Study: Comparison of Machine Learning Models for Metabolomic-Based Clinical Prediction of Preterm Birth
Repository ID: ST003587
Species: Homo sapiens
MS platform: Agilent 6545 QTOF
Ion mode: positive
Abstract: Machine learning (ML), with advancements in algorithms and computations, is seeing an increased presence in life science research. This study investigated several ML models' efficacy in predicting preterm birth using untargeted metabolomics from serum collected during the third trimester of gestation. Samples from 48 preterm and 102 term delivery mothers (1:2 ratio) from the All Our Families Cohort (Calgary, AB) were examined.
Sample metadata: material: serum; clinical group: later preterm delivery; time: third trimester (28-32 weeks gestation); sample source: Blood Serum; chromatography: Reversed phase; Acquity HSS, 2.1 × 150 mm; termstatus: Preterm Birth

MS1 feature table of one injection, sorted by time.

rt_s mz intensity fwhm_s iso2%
623 333.145 9.3e2 4 -
623 347.181 7.2e2 3 -
623 393.157 6.3e2 3 -
623 224.093 6.2e2 4 -
623 416.164 6.0e2 4 -
623 795.542 5.3e2 9 -
623 410.146 4.9e2 3 -
623 249.184 8.7e2 4 -
623 520.334 7.1e2 13 -
623 658.919 6.4e2 12 -
624 354.262 4.9e2 5 -
624 285.153 1.9e3 4 -
624 569.298 6.7e2 3 -
624 531.351 2.2e3 3 19
624 548.377 8.2e2 4 -
624 513.341 7.8e2 3 -
624 294.139 5.1e2 3 -
624 575.315 4.5e2 3 -
625 365.134 1.2e3 4 -
625 489.338 6.4e2 5 -
625 402.258 2.1e3 12 -
625 263.198 2.4e3 6 -
625 636.404 1.2e3 13 -
626 781.526 1.6e3 11 -
626 445.312 1.1e3 4 -
626 633.927 4.2e2 12 -
626 341.207 7.1e2 7 -
626 546.345 4.1e2 5 -
627 508.339 6.0e2 10 -
627 782.529 5.5e2 11 -
627 606.306 4.1e2 6 -
627 401.286 2.2e3 3 -
627 516.853 8.9e2 12 -
627 290.640 5.7e2 4 -
627 289.641 1.2e3 5 -
627 451.229 4.2e2 3 -
628 104.107 8.5e2 5 -
628 637.408 4.4e2 12 -
629 524.360 8.6e2 6 -
630 459.293 2.3e3 3 -
630 249.124 1.7e3 3 -
630 476.320 1.4e3 4 -
630 299.161 1.3e3 4 -
630 498.321 7.4e2 10 -
630 503.258 4.3e2 3 -
630 504.349 1.2e3 4 -
630 322.237 5.5e2 3 -
630 480.343 5.3e2 6 -
630 497.241 4.7e2 3 -
631 497.820 1.8e3 13 -
631 547.380 1.2e3 9 -
631 614.893 1.1e3 12 -
631 482.358 9.8e2 7 -
632 611.913 4.7e2 13 -
632 486.327 5.5e2 13 -
633 614.391 1.7e3 12 -
633 494.840 9.2e2 13 -
634 737.500 1.9e3 11 -
634 321.239 4.5e2 14 -
635 380.245 6.0e2 9 -
635 397.197 7.1e2 4 -
635 303.231 5.0e2 3 -
636 592.879 1.3e3 13 -
637 475.807 1.7e3 11 -
637 592.378 2.0e3 11 -
637 317.207 7.5e2 5 -
637 401.265 4.6e2 4 -
637 101.071 4.5e2 5 -
638 399.198 1.2e3 4 -
639 262.143 2.6e3 4 -
639 421.231 1.7e3 3 -
639 236.164 1.0e3 4 -
639 296.153 8.9e2 3 -
639 472.827 8.3e2 13 -
639 300.090 5.0e2 4 -
639 316.666 4.9e2 2 -
639 69.994 2.9e3 214 -
639 161.096 9.5e2 3 -
639 299.161 7.4e2 4 -
639 259.064 6.4e2 4 -
639 589.900 6.3e2 16 -
639 399.248 5.8e2 3 -
639 57.069 4.2e2 2 -
640 199.094 2.7e3 4 -
640 687.939 4.8e2 11 -
640 593.381 4.4e2 14 -
640 158.067 4.2e2 3 -
640 473.329 4.8e2 11 -
640 464.313 7.6e2 9 -
641 567.887 6.8e2 12 -
641 184.003 4.2e2 19 -
642 283.224 8.0e2 7 -
643 570.365 2.1e3 13 -
643 371.275 8.2e2 13 -
643 140.951 7.4e2 73 -
643 693.474 1.8e3 10 -
643 124.964 8.1e2 135 -
643 327.250 8.8e2 11 -
644 503.354 4.2e2 6 -
644 78.999 4.3e2 32 -
644 415.301 4.1e2 10 -
645 453.292 2.8e3 12 -
645 687.438 5.0e2 16 -
645 883.594 4.8e2 11 -
645 70.991 1.3e3 185 -
645 397.197 6.2e2 5 -
645 465.955 4.6e2 9 -
647 335.124 1.6e3 3 -
647 450.814 7.5e2 12 -
648 367.186 1.4e3 5 -
648 567.349 6.3e2 5 -
649 665.425 6.8e2 14 -
650 548.352 2.6e3 13 -
650 665.927 5.5e2 16 -
651 409.197 2.6e3 4 -
651 438.286 8.9e2 8 -
651 127.072 4.4e2 52 -
651 138.980 4.2e2 75 -
651 545.874 7.4e2 14 -
651 549.355 5.4e2 15 -
651 428.801 4.9e2 13 -
652 839.567 6.1e2 12 -
653 431.279 2.1e3 12 -
653 640.934 4.7e2 6 -
653 649.448 1.1e3 9 -
653 643.913 6.3e2 14 -
653 92.006 5.6e2 47 -
654 546.375 6.0e2 15 -
654 402.262 4.4e2 2 -
654 314.304 8.2e2 3 -
654 269.247 5.7e2 3 -
655 527.342 5.6e2 13 -
655 495.292 1.3e3 3 -
655 341.152 5.8e2 4 -
655 339.156 1.1e3 4 -
655 643.412 9.4e2 14 -
655 349.177 4.6e2 2 -
655 524.362 4.4e2 13 -
656 239.131 4.5e2 3 -
656 149.024 1.8e3 4 -
656 324.216 1.8e3 4 -
656 279.158 1.5e3 4 -
656 579.291 1.1e3 4 -
656 465.244 5.0e2 3 -
657 526.339 2.4e3 13 -
657 523.861 7.1e2 12 -
657 409.197 3.1e3 5 -
658 411.092 1.3e3 3 -
658 92.503 6.5e2 58 -
658 621.399 1.1e3 12 -
659 412.094 4.6e2 3 -
661 621.900 6.4e2 15 -
662 409.265 1.2e3 11 -
662 504.827 1.2e3 13 -
662 795.542 7.7e2 10 -
664 504.326 2.3e3 11 -
664 409.767 5.0e2 11 -
664 501.848 6.4e2 13 -
665 327.228 2.0e3 4 -
666 605.422 5.2e2 9 -
666 596.908 5.0e2 11 -
667 327.249 7.0e2 9 -
668 283.224 2.9e3 5 -
668 599.386 1.3e3 13 -
669 91.008 1.0e3 219 -
669 599.887 7.7e2 13 -
672 482.815 9.2e2 11 -
672 361.176 2.5e3 6 -
672 751.516 6.8e2 11 -
672 126.964 4.4e2 57 -
673 577.373 1.2e3 12 -
673 479.835 5.4e2 12 -
674 482.314 2.1e3 11 -
674 362.179 6.1e2 6 -
675 366.207 5.0e2 2 -
677 349.176 2.1e3 3 -
677 391.186 1.2e3 9 -
677 672.433 4.3e2 13 -
678 211.112 1.1e3 4 -
679 439.187 1.9e3 4 35
679 385.167 8.5e2 4 -
679 190.599 6.7e2 3 -
679 460.268 4.9e2 8 -
680 509.307 5.9e2 7 -
681 361.176 2.5e3 8 -
681 384.252 5.1e2 3 -
681 460.300 1.3e3 11 -
681 467.307 8.0e2 8 -
682 457.821 4.3e2 9 -
682 552.882 4.6e2 11 -
682 555.360 1.3e3 11 -
683 707.489 5.7e2 9 -
684 650.420 6.2e2 10 -
684 271.166 4.2e2 3 -
686 533.848 5.2e2 16 -
687 605.422 4.6e2 6 -
687 350.304 6.7e2 3 -
687 313.213 5.5e2 19 -
687 412.319 4.1e2 11 -
688 479.260 1.2e3 4 -
688 127.072 4.3e2 28 -
688 723.427 1.6e3 3 -
688 140.995 5.4e2 25 -
689 223.988 5.5e2 67 -
689 321.239 9.2e2 3 -
689 203.971 5.4e2 81 -
689 126.965 4.2e2 16 -
689 561.396 5.4e2 6 -
689 140.068 4.7e2 7 -
690 628.406 4.9e2 13 -
690 182.961 5.9e2 112 -
690 160.949 5.6e2 27 -
690 517.369 5.3e2 6 -
691 325.212 8.4e2 5 -
691 201.976 1.3e3 86 -
691 303.230 5.0e2 5 -
691 114.956 4.7e2 81 -
692 473.342 4.5e2 5 -
692 233.190 5.9e2 4 -
693 533.346 8.5e2 14 -
693 438.287 5.8e2 14 -
694 429.317 4.3e2 6 -
697 512.502 2.2e3 6 -
697 511.334 8.6e2 11 -
698 118.123 9.2e2 141 -
698 606.393 5.4e2 13 -
700 103.955 2.4e3 91 -
701 311.218 4.8e2 4 -
703 493.275 5.6e2 3 -
704 78.999 4.2e2 6 -
705 85.941 4.7e2 81 -
705 584.381 4.8e2 14 -
706 297.239 2.2e3 4 -
706 341.265 6.7e2 6 -
707 111.117 5.4e2 4 -
707 145.985 4.5e2 69 -
707 332.278 5.9e2 4 -
708 199.169 7.1e2 3 -
708 489.320 5.5e2 14 -
710 496.329 7.3e2 10 -
710 359.150 6.7e2 3 -
713 101.071 4.6e2 80 -
713 105.953 1.0e3 75 -
715 337.146 7.5e2 4 -
715 335.150 1.9e3 3 -
715 279.231 5.0e2 6 -
716 473.286 5.7e2 3 -
716 562.367 4.9e2 12 -
717 466.533 1.1e3 7 -
719 311.255 2.2e3 7 -
720 355.281 9.7e2 9 -
721 350.304 8.0e2 4 -
721 489.353 9.6e2 3 -
722 327.228 2.1e3 4 -
722 509.379 6.1e2 3 -
722 305.246 5.7e2 6 -
722 64.016 4.5e2 7 -
722 459.268 2.5e3 3 -
722 140.068 1.1e3 5 -
722 226.951 1.7e3 3 -
722 460.362 1.7e3 4 -
722 90.976 1.1e3 3 -
722 326.162 8.9e2 4 -
722 421.109 4.6e2 2 -
722 371.181 4.1e2 3 -
723 273.180 4.4e2 3 -
723 313.213 4.9e2 3 -
723 575.410 4.8e2 5 -
723 394.148 4.6e2 2 -
723 533.380 4.5e2 4 -
724 485.111 1.6e3 3 23
724 285.135 4.1e2 4 -
724 508.187 4.6e2 3 -
724 243.941 4.3e2 18 -
725 507.292 5.8e2 5 -
726 531.383 5.1e2 5 -
726 487.358 4.4e2 6 -
727 443.333 5.2e2 7 -
729 269.208 4.1e2 50 -
729 124.087 1.3e3 60 -
730 101.071 4.2e2 24 -
731 127.072 5.3e2 42 -
732 329.246 1.3e3 4 -
733 441.202 1.1e3 5 -
734 333.275 4.1e2 4 -
734 314.268 2.0e3 4 -
734 373.210 1.2e3 5 -
735 111.020 7.7e2 130 -
735 311.150 2.1e3 4 32
735 379.137 7.4e2 4 -
736 123.092 1.3e3 241 -
738 525.349 4.6e2 12 -
738 520.580 9.4e2 10 -
739 245.879 4.9e2 11 -
740 85.941 6.8e2 16 -
740 115.964 8.1e2 22 -
740 126.967 7.4e2 17 -
740 460.268 1.2e3 18 -
741 305.246 2.6e3 3 -
742 365.160 8.0e2 4 -
742 508.580 7.5e2 9 -
742 687.387 5.0e2 3 -
742 349.210 1.3e3 3 -
742 429.153 1.1e3 4 38
742 417.198 6.1e2 3 -
742 535.395 4.4e2 5 -
744 381.203 9.9e2 5 -
744 383.199 4.5e2 5 -
745 139.987 1.2e3 16 -
745 101.965 5.9e2 13 -
745 576.330 5.6e2 4 -
745 186.981 2.6e3 13 -
745 140.995 1.4e3 13 -
745 114.956 7.6e2 15 -
745 145.955 1.4e3 15 -
745 282.278 5.0e2 3 -
746 142.991 5.3e2 14 -
746 185.989 4.3e2 5 -
746 99.969 1.7e3 13 -
746 100.956 1.3e3 14 -
746 637.303 8.6e2 3 -
746 84.946 4.5e2 14 -
746 654.329 4.1e2 3 -
747 141.983 5.0e2 12 -
748 507.364 4.3e2 3 -
748 140.068 1.8e3 5 -
748 463.338 1.3e3 4 -
748 340.165 1.2e3 7 -
748 325.210 5.9e2 4 -
749 90.976 1.3e3 4 -
749 568.565 8.4e2 9 -
749 513.353 7.8e2 3 -
749 559.395 7.7e2 4 -
749 707.375 6.8e2 3 -
749 303.153 6.0e2 5 -
749 489.353 1.2e3 5 -
749 557.378 1.1e3 2 -
749 281.247 8.3e2 4 -
749 485.320 6.7e2 3 -
749 511.335 5.1e2 4 -
749 263.237 4.2e2 3 -
749 338.169 2.8e3 6 -
749 405.154 1.5e3 7 35
749 393.197 6.3e2 3 -
749 473.140 5.5e2 4 -
750 487.338 8.2e2 7 -
750 353.265 6.2e2 3 -
750 509.380 1.5e3 3 -
750 341.159 7.9e2 6 -
750 531.362 6.3e2 3 -
750 269.208 4.6e2 16 -
752 381.203 7.4e2 4 -
753 453.347 4.4e2 3 -
753 85.941 6.0e2 13 -
754 141.983 5.0e2 15 -
754 477.353 4.6e2 4 -
754 101.964 4.8e2 24 -
754 142.991 4.2e2 20 -
755 245.879 5.0e2 25 -
756 284.909 8.8e2 23 -
756 548.611 7.1e2 13 -
756 140.995 1.1e3 18 -
757 350.211 1.7e3 4 -
758 243.884 1.1e3 24 -
759 269.208 4.7e2 6 -
760 536.611 7.0e2 12 -
760 405.307 5.1e2 3 -
760 101.071 4.5e2 20 -
761 84.946 4.4e2 12 -
762 412.319 5.4e2 172 -
763 363.182 2.3e3 3 37
772 552.634 7.5e2 11 -
773 514.445 7.7e2 3 -
773 469.387 1.4e3 3 -
774 521.418 6.9e2 7 -
776 582.205 6.9e2 2 -
777 584.487 6.1e2 3 -
777 559.129 5.9e2 3 -
777 294.938 5.2e2 113 -
778 583.393 2.6e3 2 -
778 513.351 1.8e3 3 -
778 537.411 1.4e3 2 -
778 559.393 8.9e2 3 -
778 605.374 6.8e2 3 -
778 541.384 6.3e2 4 -
778 511.336 6.1e2 3 -
778 535.333 4.7e2 5 -
778 489.353 1.0e3 4 -
778 607.390 2.7e3 3 -
778 515.369 1.3e3 4 -
778 437.192 1.3e3 7 -
778 449.140 6.4e2 4 -
778 493.325 5.3e2 4 -
778 675.377 5.2e2 3 -
779 90.976 2.4e3 4 -
779 158.964 2.2e3 5 -
779 107.966 1.4e3 104 -
779 586.503 1.2e3 4 -
779 140.068 1.3e3 5 -
779 537.350 6.7e2 3 -
